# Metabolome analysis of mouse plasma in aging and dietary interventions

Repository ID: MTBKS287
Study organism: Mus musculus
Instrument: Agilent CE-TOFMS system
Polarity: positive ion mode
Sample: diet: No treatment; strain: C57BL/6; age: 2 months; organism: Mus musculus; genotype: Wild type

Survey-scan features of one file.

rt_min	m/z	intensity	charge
5.34	65.846	1.1e4	-
5.34	267.228	2.6e3	-
5.37	107.069	3.7e3	-
5.43	67.276	2.7e3	-
5.45	65.935	9.7e3	-
5.47	68.023	3.9e3	-
5.47	64.018	3.5e3	-
5.48	116.996	5.0e3	-
5.49	66.634	4.5e3	-
5.49	385.291	2.8e3	-
5.50	66.888	3.7e3	-
5.50	93.053	3.3e3	-
5.50	179.028	3.0e3	-
5.52	69.056	8.4e3	-
5.52	67.238	2.9e3	-
5.55	66.757	3.9e3	-
5.55	87.080	2.7e3	-
5.56	116.986	4.1e3	-
5.57	425.219	7.1e3	-
5.57	83.149	2.8e3	-
5.58	68.996	5.6e3	-
5.58	267.228	2.5e3	-
5.59	55.037	1.1e4	-
5.59	135.027	2.7e3	-
5.60	66.254	7.6e3	-
5.62	97.171	4.0e3	-
5.63	116.997	4.8e3	-
5.63	162.991	4.3e3	-
5.63	457.353	3.1e3	-
5.64	64.979	2.7e3	-
5.68	67.228	3.0e3	-
5.69	65.968	9.4e3	-
5.69	68.024	4.5e3	-
5.70	66.926	3.5e3	-
5.72	66.230	9.4e3	-
5.74	55.037	1.0e4	-
5.76	93.051	3.9e3	-
5.76	66.851	3.5e3	-
5.77	68.020	4.0e3	-
5.77	107.073	3.6e3	-
